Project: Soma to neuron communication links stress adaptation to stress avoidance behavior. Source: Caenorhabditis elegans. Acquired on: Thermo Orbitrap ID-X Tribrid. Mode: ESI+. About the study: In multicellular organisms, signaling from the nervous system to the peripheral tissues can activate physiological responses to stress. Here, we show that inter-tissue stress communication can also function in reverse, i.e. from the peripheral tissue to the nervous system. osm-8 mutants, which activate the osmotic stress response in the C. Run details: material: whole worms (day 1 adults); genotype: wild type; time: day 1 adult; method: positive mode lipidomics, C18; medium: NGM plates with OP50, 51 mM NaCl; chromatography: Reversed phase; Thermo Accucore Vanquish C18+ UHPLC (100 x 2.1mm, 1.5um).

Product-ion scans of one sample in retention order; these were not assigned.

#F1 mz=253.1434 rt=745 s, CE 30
strong (>30%): 82.9056 106.8535 117.1298 120.0957 165.1445

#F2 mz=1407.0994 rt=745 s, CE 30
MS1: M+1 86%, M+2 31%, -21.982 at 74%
strong (>30%): 174.9661 337.0971 611.5089 735.4977 780.0739 794.5718 857.3029

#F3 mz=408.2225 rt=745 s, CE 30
strong (>30%): 91.1411 94.3311 134.9882 135.0006

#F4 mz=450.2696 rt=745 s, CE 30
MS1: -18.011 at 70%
strong (>30%): 305.0840 322.6322 329.7032 400.3575

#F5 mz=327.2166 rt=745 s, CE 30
strong (>30%): 67.1683 78.0292 91.1693 91.1769 91.4460 99.9316 191.5345

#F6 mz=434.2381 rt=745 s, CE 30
strong (>30%): 58.6954 65.8635 78.8440 84.5104 134.2497 145.6261

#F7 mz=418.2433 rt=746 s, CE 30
strong (>30%): 67.9070 88.1119 100.9839 147.8452 168.1572 171.9970 411.6855

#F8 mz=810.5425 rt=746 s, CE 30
strong (>30%): 184.0732
weak (<5%): 86.0964

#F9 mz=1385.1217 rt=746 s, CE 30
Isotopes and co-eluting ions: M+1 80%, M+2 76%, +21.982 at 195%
strong (>30%): 255.0009 460.4407 493.3209 1011.2985

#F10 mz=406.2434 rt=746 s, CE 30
strong (>30%): 57.0697 69.0702 71.0854 83.0855 85.1013 97.1012 321.2095

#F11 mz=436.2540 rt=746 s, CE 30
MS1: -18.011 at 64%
strong (>30%): 50.0024 51.6261 56.2489 86.2578 137.6939 149.0222 363.8640

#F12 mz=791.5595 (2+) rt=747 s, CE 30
strong (>30%): 184.0733 367.3217 490.3322 504.3465 651.5362
medium (5-30%): 221.2756 268.0779 272.1929 487.3461 505.3483 589.5161 597.5738 810.5375 1139.4248 1501.3472
